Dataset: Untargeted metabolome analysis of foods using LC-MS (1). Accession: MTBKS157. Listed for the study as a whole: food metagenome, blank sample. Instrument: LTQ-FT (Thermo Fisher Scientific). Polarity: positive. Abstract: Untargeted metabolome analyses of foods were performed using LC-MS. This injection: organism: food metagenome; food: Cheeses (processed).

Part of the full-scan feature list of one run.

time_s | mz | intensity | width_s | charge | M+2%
2609 | 863.438 | 8.7e5 | 14 | 1 | -
2609 | 741.413 | 7.1e5 | 9 | - | -
2609 | 741.748 | 3.0e5 | 15 | - | -
2609 | 1071.591 | 2.3e5 | 13 | - | -
2611 | 958.472 | 1.3e6 | 16 | 1 | 15
2611 | 741.246 | 4.8e5 | 10 | 3 | -
2611 | 889.697 | 4.2e5 | 14 | - | -
2611 | 706.362 | 4.1e5 | 15 | - | -
2611 | 741.745 | 3.4e5 | 16 | - | -
2611 | 889.296 | 3.4e5 | 13 | 1 | -
2611 | 889.497 | 3.3e5 | 15 | - | -
2611 | 922.216 | 2.6e5 | 7 | - | -
2612 | 870.980 | 4.3e5 | 21 | 2 | -
2612 | 1075.587 | 2.4e5 | 12 | 2 | -
2612 | 806.939 | 2.3e5 | 13 | - | -
2613 | 464.255 | 7.4e5 | 6 | - | -
2613 | 624.361 | 4.4e5 | 7 | - | -
2613 | 1081.609 | 2.6e5 | 13 | 1 | -
2613 | 807.190 | 2.4e5 | 19 | - | -
2615 | 592.581 | 1.1e6 | 13 | 2 | -
2615 | 789.439 | 9.0e5 | 10 | 3 | -
2615 | 971.497 | 6.6e5 | 12 | 2 | -
2615 | 1247.189 | 5.3e5 | 9 | 1 | -
2615 | 1069.112 | 5.0e5 | 10 | 2 | -
2615 | 894.543 | 3.6e5 | 22 | - | -
2615 | 922.645 | 3.1e5 | 17 | - | -
2615 | 789.131 | 2.6e5 | 15 | - | -
2615 | 922.073 | 2.6e5 | 16 | - | -
2615 | 922.219 | 2.4e5 | 6 | - | -
2615 | 1061.206 | 2.4e5 | 12 | 3 | -
2616 | 891.457 | 4.5e5 | 25 | 1 | -
2616 | 690.522 | 2.3e5 | 18 | - | -
2618 | 592.330 | 1.0e6 | 10 | 2 | -
2618 | 447.273 | 3.3e5 | 15 | - | -
2618 | 613.786 | 3.2e5 | 19 | - | -
2618 | 464.757 | 2.8e5 | 6 | - | -
2618 | 922.502 | 2.7e5 | 16 | - | -
2618 | 922.360 | 2.6e5 | 19 | - | -
2618 | 789.145 | 2.3e5 | 26 | - | -
2619 | 998.047 | 3.9e5 | 15 | 3 | -
2619 | 566.332 | 2.5e5 | 15 | 1 | -
2619 | 807.440 | 2.3e5 | 15 | - | -
2621 | 855.900 | 6.0e5 | 12 | - | -
2621 | 892.037 | 5.9e5 | 17 | 1 | -
2621 | 926.457 | 3.9e5 | 15 | 1 | -
2621 | 1197.661 | 3.7e5 | 14 | 1 | -
2622 | 998.216 | 8.3e5 | 14 | 3 | -
2622 | 856.043 | 5.2e5 | 15 | - | -
2622 | 1197.861 | 4.7e5 | 11 | - | -
2622 | 935.051 | 4.6e5 | 17 | 2 | -
2622 | 856.187 | 4.5e5 | 14 | - | -
2622 | 855.758 | 4.1e5 | 12 | - | -
2622 | 855.614 | 2.9e5 | 9 | - | -
2622 | 1198.463 | 2.5e5 | 14 | - | -
2622 | 953.471 | 2.3e5 | 12 | 2 | -
2624 | 721.212 | 3.9e5 | 11 | - | -
2624 | 1198.063 | 3.3e5 | 14 | - | -
2624 | 749.289 | 2.9e5 | 12 | - | -
2624 | 856.472 | 2.4e5 | 11 | - | -
2625 | 672.005 | 9.2e5 | 12 | 3 | -
2625 | 605.366 | 8.6e5 | 11 | 2 | -
2625 | 721.413 | 3.7e5 | 11 | - | -
2625 | 1198.263 | 3.6e5 | 11 | - | -
2625 | 739.360 | 3.6e5 | 11 | 3 | -
2625 | 856.330 | 3.0e5 | 17 | - | -
2625 | 936.055 | 2.3e5 | 12 | - | -
2627 | 1108.537 | 1.4e6 | 12 | 2 | -
2627 | 749.163 | 2.3e5 | 18 | - | -
2629 | 558.330 | 2.8e5 | 21 | - | -
2632 | 946.526 | 1.2e6 | 16 | 2 | -
2632 | 782.151 | 3.9e5 | 13 | - | -
2632 | 907.174 | 3.3e5 | 9 | 3 | -
2633 | 960.268 | 3.5e5 | 13 | - | -
2633 | 912.511 | 3.2e5 | 13 | - | -
2633 | 960.018 | 3.0e5 | 13 | 2 | -
2633 | 690.522 | 2.6e5 | 7 | - | -
2633 | 912.843 | 2.4e5 | 13 | - | -
2633 | 514.283 | 2.4e5 | 11 | 3 | -
2633 | 912.343 | 2.3e5 | 19 | 3 | -
2635 | 990.041 | 6.0e5 | 14 | 2 | -
2635 | 619.000 | 5.4e5 | 11 | 3 | -
2635 | 555.294 | 5.0e5 | 13 | 2 | -
2635 | 758.412 | 2.6e5 | 16 | - | -
2636 | 782.293 | 3.0e5 | 15 | - | -
2638 | 926.848 | 1.0e6 | 14 | 3 | -
2638 | 794.728 | 8.2e5 | 14 | - | -
2638 | 926.681 | 7.7e5 | 12 | 3 | -
2638 | 1112.218 | 6.4e5 | 14 | - | -
2638 | 795.014 | 5.3e5 | 15 | - | -
2638 | 1001.413 | 5.2e5 | 21 | 1 | 39
2638 | 1112.619 | 4.3e5 | 14 | - | -
2638 | 794.441 | 4.2e5 | 14 | 1 | -
2638 | 1111.817 | 3.9e5 | 12 | 1 | -
2640 | 812.609 | 1.2e6 | 15 | - | -
2640 | 1112.018 | 6.6e5 | 10 | 1 | -
2640 | 794.871 | 6.0e5 | 15 | - | -
2640 | 794.584 | 6.0e5 | 14 | - | -
2640 | 1112.419 | 5.7e5 | 12 | - | -
2640 | 974.730 | 4.0e5 | 14 | 1 | -
2640 | 696.951 | 2.4e5 | 17 | - | -
2641 | 812.943 | 7.5e5 | 14 | - | -
2641 | 812.442 | 7.2e5 | 14 | 3 | -
2641 | 974.931 | 4.9e5 | 14 | - | -
2641 | 1046.547 | 4.0e5 | 14 | - | -
2641 | 795.157 | 3.6e5 | 13 | - | -
2641 | 975.331 | 3.3e5 | 17 | - | -
2641 | 975.531 | 3.2e5 | 17 | - | -
2641 | 696.808 | 3.2e5 | 17 | - | -
2641 | 867.469 | 3.1e5 | 18 | 2 | -
2641 | 696.523 | 2.8e5 | 17 | - | -
2641 | 1046.298 | 2.5e5 | 15 | 2 | -
2643 | 902.435 | 4.8e5 | 15 | 1 | 14
2643 | 975.131 | 4.7e5 | 15 | - | -
2643 | 559.816 | 2.7e5 | 10 | - | -
2643 | 942.013 | 2.2e5 | 10 | 2 | -
2645 | 812.275 | 3.4e5 | 15 | 1 | -
2647 | 696.666 | 3.6e5 | 14 | - | -
2648 | 1065.145 | 2.6e5 | 12 | - | -
2650 | 1065.000 | 2.8e5 | 12 | - | -
2650 | 1064.711 | 2.4e5 | 17 | - | -
2650 | 587.309 | 2.3e5 | 27 | - | -
2651 | 984.508 | 3.1e5 | 12 | 3 | -
2651 | 624.337 | 3.0e5 | 8 | 2 | -
2651 | 1064.858 | 3.0e5 | 11 | - | -
2651 | 587.835 | 2.3e5 | 9 | 2 | -
2653 | 545.791 | 1.4e6 | 12 | 2 | -
2653 | 930.582 | 3.3e5 | 12 | 1 | 17
2654 | 465.793 | 6.4e5 | 12 | 2 | -
2654 | 747.018 | 5.0e5 | 12 | - | -
2654 | 746.818 | 4.5e5 | 10 | - | -
2654 | 586.806 | 4.1e5 | 25 | - | -
2654 | 764.886 | 2.8e5 | 12 | 2 | -
2654 | 746.617 | 2.5e5 | 12 | 1 | -
2656 | 747.219 | 3.8e5 | 12 | - | -
2656 | 885.487 | 2.7e5 | 12 | 2 | -
2658 | 404.210 | 1.2e6 | 6 | - | -
2660 | 635.342 | 3.5e5 | 12 | 1 | -
2660 | 613.789 | 2.4e5 | 32 | - | -
2662 | 822.441 | 8.4e5 | 11 | - | -
2662 | 821.938 | 4.5e5 | 11 | 1 | -
2663 | 822.191 | 9.2e5 | 10 | 2 | -
2663 | 1003.544 | 2.9e5 | 10 | - | -
2663 | 1003.830 | 2.5e5 | 18 | - | -
2665 | 404.712 | 5.6e5 | 15 | - | -
2665 | 827.767 | 4.9e5 | 22 | 3 | -
2665 | 1003.688 | 2.4e5 | 18 | - | -
2667 | 806.439 | 8.3e5 | 15 | 1 | 10
2667 | 1008.409 | 2.7e5 | 10 | - | -
2667 | 828.395 | 2.6e5 | 20 | 1 | -
2668 | 613.777 | 2.7e5 | 13 | - | -
2670 | 1008.552 | 4.0e5 | 13 | - | -
2671 | 1313.715 | 9.6e5 | 14 | 2 | -
2671 | 1031.480 | 4.8e5 | 13 | 1 | 22
2671 | 1008.694 | 3.6e5 | 14 | - | -
2671 | 1189.639 | 3.5e5 | 13 | 1 | -
2671 | 690.504 | 2.7e5 | 14 | - | -
2671 | 952.110 | 2.5e5 | 9 | - | -
2671 | 951.909 | 2.3e5 | 8 | - | -
2671 | 1189.387 | 2.2e5 | 11 | 2 | -
2673 | 944.868 | 1.0e6 | 11 | 3 | -
2675 | 740.865 | 1.2e6 | 12 | 2 | -
2675 | 1035.564 | 6.2e5 | 15 | 2 | -
2675 | 1035.397 | 3.6e5 | 15 | 1 | -
2675 | 745.401 | 3.6e5 | 14 | 1 | -
2675 | 688.381 | 2.6e5 | 9 | 3 | -
2675 | 1058.142 | 2.4e5 | 8 | - | -
2676 | 888.057 | 5.5e5 | 15 | - | -
2676 | 620.601 | 3.0e5 | 11 | 2 | -
2676 | 888.486 | 3.0e5 | 17 | - | -
2676 | 821.389 | 2.2e5 | 22 | 1 | -
2678 | 887.771 | 5.0e5 | 15 | 1 | -
2678 | 887.628 | 3.7e5 | 12 | 1 | -
2678 | 888.345 | 3.0e5 | 17 | - | -
2678 | 1242.678 | 2.7e5 | 12 | - | -
2678 | 777.048 | 2.3e5 | 11 | 2 | -
2678 | 1147.024 | 2.3e5 | 9 | - | -
2679 | 1035.897 | 1.2e6 | 12 | - | -
2679 | 1035.731 | 1.1e6 | 12 | - | -
2679 | 887.913 | 8.6e5 | 14 | - | -
2679 | 1036.230 | 6.7e5 | 11 | - | -
2679 | 888.341 | 4.7e5 | 7 | - | -
2679 | 620.852 | 3.2e5 | 12 | 2 | -
2679 | 776.923 | 2.7e5 | 12 | 2 | -
2679 | 1243.080 | 2.3e5 | 17 | - | -
2679 | 1242.878 | 2.3e5 | 17 | - | -
2681 | 888.200 | 7.0e5 | 12 | - | -
2681 | 789.454 | 3.5e5 | 11 | 1 | -
2681 | 977.817 | 3.2e5 | 17 | - | -
2682 | 835.460 | 4.2e5 | 13 | 1 | -
2682 | 977.960 | 2.9e5 | 11 | - | -
2682 | 977.671 | 2.9e5 | 11 | - | -
2682 | 978.102 | 2.4e5 | 19 | - | -
2684 | 1140.286 | 2.8e5 | 13 | 3 | -
2684 | 642.316 | 2.3e5 | 15 | - | -
2685 | 667.694 | 9.1e5 | 18 | 3 | -
2685 | 1140.953 | 2.9e5 | 11 | - | -
2687 | 1366.716 | 7.0e5 | 11 | 1 | 27
2687 | 613.804 | 3.1e5 | 32 | - | -
2687 | 690.528 | 3.0e5 | 19 | - | -
2687 | 885.204 | 2.7e5 | 13 | - | -
2687 | 899.474 | 2.5e5 | 11 | 2 | -
2687 | 693.709 | 2.4e5 | 13 | 3 | -
2688 | 1065.021 | 7.0e5 | 10 | 2 | -
2688 | 1032.906 | 3.0e5 | 16 | - | -
2690 | 683.812 | 3.3e5 | 16 | 2 | -
2690 | 885.348 | 2.9e5 | 10 | - | -
2690 | 545.310 | 2.4e5 | 15 | - | -
2690 | 885.493 | 2.4e5 | 10 | - | -
2692 | 693.878 | 3.9e5 | 15 | - | -
2692 | 832.454 | 3.9e5 | 11 | - | -
2692 | 832.253 | 3.3e5 | 11 | - | -
2692 | 832.654 | 2.9e5 | 18 | - | -
2692 | 885.633 | 2.8e5 | 15 | - | -
2693 | 1237.671 | 1.3e6 | 12 | 1 | 26
2693 | 798.463 | 4.1e5 | 20 | 1 | -
2693 | 1085.586 | 3.5e5 | 17 | 3 | -
2693 | 995.152 | 3.0e5 | 15 | - | -
2693 | 1032.572 | 2.7e5 | 15 | - | -
2693 | 760.194 | 2.6e5 | 13 | 1 | -
2693 | 832.855 | 2.4e5 | 10 | - | -
2693 | 995.029 | 2.4e5 | 13 | - | -
2693 | 1329.381 | 2.3e5 | 8 | - | -
2693 | 1074.261 | 2.2e5 | 12 | - | -
2695 | 797.829 | 5.9e5 | 15 | - | -
2695 | 641.359 | 4.5e5 | 13 | 2 | -
2695 | 998.039 | 3.4e5 | 13 | - | -
2695 | 997.036 | 3.4e5 | 8 | - | -
2695 | 690.549 | 3.4e5 | 5 | - | -
2697 | 760.595 | 7.3e5 | 15 | - | -
2697 | 997.537 | 6.8e5 | 15 | - | -
2697 | 997.287 | 6.6e5 | 13 | 2 | -
2697 | 789.936 | 4.9e5 | 12 | 2 | -
2697 | 1266.375 | 3.3e5 | 12 | 3 | -
2698 | 798.430 | 1.3e6 | 15 | - | -
2698 | 797.459 | 1.1e6 | 20 | - | -
2698 | 798.631 | 6.7e5 | 13 | - | -
2698 | 828.866 | 5.8e5 | 10 | - | -
2698 | 798.831 | 4.9e5 | 13 | - | -
2698 | 829.067 | 4.4e5 | 13 | - | -
2698 | 828.666 | 4.2e5 | 13 | - | -
2698 | 1035.833 | 2.7e5 | 12 | - | -
2700 | 713.388 | 3.7e5 | 17 | - | -
2700 | 829.267 | 3.3e5 | 12 | - | -
2700 | 613.796 | 2.8e5 | 28 | - | -
2700 | 792.836 | 2.4e5 | 15 | - | -
2700 | 884.691 | 2.3e5 | 23 | - | -
2702 | 699.709 | 7.6e5 | 13 | 3 | -
2702 | 793.037 | 3.2e5 | 13 | - | -
2702 | 916.357 | 2.5e5 | 14 | - | -
2702 | 599.306 | 2.4e5 | 15 | - | -
2703 | 924.852 | 6.5e5 | 13 | 3 | -
2703 | 1069.085 | 3.8e5 | 16 | - | -
2703 | 1069.418 | 2.7e5 | 16 | - | -
2703 | 904.210 | 2.4e5 | 8 | - | -
2705 | 916.642 | 3.7e5 | 11 | - | -
2705 | 690.516 | 3.0e5 | 23 | - | -
2705 | 916.931 | 2.4e5 | 13 | - | -
2705 | 1068.918 | 2.3e5 | 13 | 3 | -
2707 | 1277.660 | 5.3e5 | 14 | - | -
2707 | 1426.749 | 3.3e5 | 16 | 1 | -
2707 | 1094.996 | 3.1e5 | 11 | - | -
2707 | 916.501 | 2.8e5 | 16 | - | -
2707 | 689.401 | 2.6e5 | 11 | 2 | -
2707 | 958.120 | 2.4e5 | 14 | - | -
2708 | 1277.325 | 6.1e5 | 14 | - | -
2708 | 1276.992 | 5.9e5 | 11 | 2 | -
2708 | 1276.826 | 2.4e5 | 11 | 3 | -
2711 | 1018.963 | 3.9e5 | 13 | - | -
2711 | 1100.517 | 3.5e5 | 16 | 1 | -
2713 | 760.280 | 6.5e5 | 15 | - | -
2713 | 1225.589 | 3.7e5 | 11 | 2 | -
2713 | 1063.590 | 3.7e5 | 16 | - | -
2713 | 1019.164 | 3.4e5 | 14 | - | -
2714 | 887.493 | 1.5e6 | 11 | - | -
2714 | 1063.790 | 1.3e6 | 13 | 1 | -
2714 | 1064.592 | 1.1e6 | 16 | - | -
2714 | 760.709 | 4.5e5 | 13 | - | -
2714 | 1047.626 | 3.6e5 | 13 | 1 | -
2714 | 1019.364 | 3.3e5 | 14 | - | -
2714 | 760.852 | 3.1e5 | 12 | - | -
2716 | 1190.058 | 7.5e5 | 12 | - | -
2716 | 760.567 | 7.2e5 | 13 | - | -
2716 | 576.971 | 6.8e5 | 10 | 3 | -
2716 | 1189.657 | 5.5e5 | 17 | 1 | -
2716 | 886.493 | 5.1e5 | 12 | - | -
2716 | 760.138 | 4.2e5 | 15 | - | -
2716 | 989.001 | 4.0e5 | 13 | 2 | -
2716 | 1329.742 | 3.8e5 | 16 | 1 | -
2716 | 679.912 | 3.5e5 | 25 | 2 | -
2716 | 550.781 | 3.4e5 | 11 | - | -
2718 | 1273.622 | 8.0e5 | 8 | 2 | -
2718 | 1189.858 | 6.9e5 | 12 | 1 | -
2718 | 991.380 | 6.7e5 | 12 | 3 | -
2718 | 1190.258 | 5.1e5 | 13 | - | -
2718 | 849.417 | 4.0e5 | 12 | 3 | -
2718 | 1189.457 | 3.9e5 | 12 | 1 | -
2718 | 850.327 | 3.8e5 | 17 | - | -
2718 | 744.160 | 3.3e5 | 10 | - | -
2718 | 1330.243 | 2.9e5 | 16 | - | -
2718 | 1329.490 | 2.2e5 | 20 | 2 | -
2719 | 850.041 | 3.7e5 | 13 | - | -
2719 | 849.897 | 2.8e5 | 15 | - | -
2719 | 743.910 | 2.6e5 | 15 | 2 | -
2721 | 850.185 | 4.8e5 | 15 | - | -
2721 | 679.410 | 4.5e5 | 27 | - | -
2723 | 1050.513 | 3.2e5 | 16 | 2 | -
2723 | 613.787 | 3.1e5 | 6 | - | -
2723 | 850.470 | 2.7e5 | 13 | - | -
2725 | 615.865 | 3.4e5 | 10 | 2 | -
2725 | 891.505 | 3.2e5 | 16 | 2 | -
2725 | 690.510 | 3.1e5 | 17 | - | -
2726 | 883.833 | 1.1e6 | 14 | - | -
2726 | 884.168 | 8.8e5 | 12 | - | -
2726 | 883.667 | 7.2e5 | 10 | 3 | -
2726 | 1061.000 | 5.9e5 | 10 | 1 | -
2726 | 857.687 | 4.9e5 | 8 | 2 | -
2726 | 857.936 | 4.0e5 | 9 | - | -
2726 | 1059.998 | 2.3e5 | 17 | - | -
2728 | 1060.600 | 9.0e5 | 10 | 1 | -
2728 | 1060.800 | 7.5e5 | 12 | - | -
2728 | 1060.399 | 7.1e5 | 12 | - | -
2728 | 1060.199 | 6.0e5 | 12 | 1 | -
2728 | 884.501 | 3.6e5 | 14 | - | -
2728 | 405.732 | 2.9e5 | 12 | - | -
2728 | 757.998 | 2.8e5 | 9 | - | -
2729 | 1151.700 | 4.7e5 | 13 | 1 | 30
2729 | 607.808 | 4.2e5 | 10 | 2 | -
2729 | 757.857 | 4.2e5 | 9 | - | -
2729 | 988.555 | 3.9e5 | 12 | 3 | -
2729 | 526.754 | 3.4e5 | 7 | - | -
2729 | 989.056 | 2.9e5 | 17 | - | -
2729 | 757.714 | 2.9e5 | 15 | - | -
2729 | 1059.429 | 2.6e5 | 15 | - | -
2729 | 969.239 | 2.5e5 | 20 | - | -
2729 | 613.794 | 2.4e5 | 7 | - | -
2729 | 857.435 | 2.3e5 | 7 | - | -
2730 | 675.871 | 9.8e5 | 13 | 2 | -
2730 | 613.806 | 3.5e5 | 13 | - | -
2730 | 1325.249 | 3.0e5 | 10 | - | -
2730 | 582.341 | 2.4e5 | 15 | - | -
2730 | 918.456 | 2.4e5 | 6 | 2 | -
2732 | 675.621 | 6.6e5 | 10 | 2 | -
2732 | 613.818 | 3.1e5 | 56 | - | -
2732 | 900.493 | 2.7e5 | 12 | 3 | -
2733 | 1053.058 | 5.1e5 | 9 | 1 | -
2733 | 1186.264 | 3.2e5 | 12 | - | -
2733 | 540.253 | 2.9e5 | 9 | - | -
2733 | 1370.256 | 2.9e5 | 14 | 2 | -
2733 | 527.256 | 2.9e5 | 15 | 2 | -
2733 | 1059.286 | 2.8e5 | 15 | - | -
2733 | 901.495 | 2.4e5 | 7 | - | -
2735 | 551.978 | 4.8e5 | 9 | 3 | -
2735 | 690.544 | 3.6e5 | 49 | - | -
2735 | 847.760 | 2.6e5 | 12 | - | -
2735 | 949.019 | 2.6e5 | 9 | - | -
2735 | 905.833 | 2.4e5 | 7 | - | -
2736 | 1079.506 | 1.1e6 | 14 | 1 | 18
2736 | 913.838 | 6.9e5 | 17 | 3 | -
2736 | 700.717 | 4.1e5 | 5 | 3 | -
2736 | 811.495 | 3.5e5 | 13 | 1 | -
2736 | 639.865 | 3.5e5 | 11 | 2 | -
2736 | 613.829 | 3.1e5 | 10 | - | -
2738 | 804.968 | 7.0e5 | 12 | 2 | -
2738 | 987.359 | 6.7e5 | 10 | - | -
2738 | 540.255 | 6.6e5 | 10 | 2 | -
2738 | 986.957 | 6.2e5 | 12 | 1 | -
2738 | 987.158 | 6.0e5 | 12 | - | -
2738 | 1364.734 | 3.7e5 | 16 | 2 | -
2738 | 987.560 | 3.4e5 | 10 | - | -
2738 | 1086.608 | 3.0e5 | 12 | - | -
2738 | 1086.808 | 2.9e5 | 13 | - | -
2738 | 792.902 | 2.3e5 | 14 | 2 | -
2740 | 910.158 | 7.1e5 | 17 | 3 | -
2740 | 906.008 | 4.3e5 | 12 | - | -
2740 | 1087.010 | 3.4e5 | 12 | - | -
2740 | 905.508 | 3.0e5 | 12 | 3 | -
2740 | 986.756 | 2.9e5 | 13 | 1 | -
2741 | 636.341 | 4.4e5 | 28 | 2 | -
2741 | 547.841 | 3.1e5 | 14 | - | -
2741 | 919.846 | 2.7e5 | 13 | - | -
2741 | 776.577 | 2.6e5 | 10 | - | -
2741 | 1057.006 | 2.4e5 | 7 | 1 | -
2741 | 788.725 | 2.3e5 | 14 | - | -
2743 | 942.849 | 1.2e6 | 14 | 3 | -
2743 | 1104.216 | 1.1e6 | 12 | - | -
2743 | 920.179 | 1.1e6 | 15 | 3 | -
2743 | 1104.014 | 9.7e5 | 12 | - | -
2743 | 1104.416 | 9.5e5 | 15 | - | -
2743 | 920.013 | 9.3e5 | 12 | 3 | -
2743 | 1104.616 | 5.7e5 | 15 | - | -
2743 | 905.673 | 5.6e5 | 12 | - | -
2743 | 1103.814 | 5.1e5 | 14 | 1 | -
2743 | 789.012 | 4.6e5 | 12 | - | -
2743 | 788.869 | 4.5e5 | 12 | - | -
2743 | 789.155 | 4.3e5 | 14 | - | -
2743 | 789.298 | 3.0e5 | 11 | - | -
2743 | 944.140 | 2.4e5 | 13 | - | -
2745 | 1027.383 | 9.6e5 | 12 | - | -
2745 | 1027.584 | 4.1e5 | 15 | - | -
2745 | 1413.773 | 3.2e5 | 17 | 2 | -
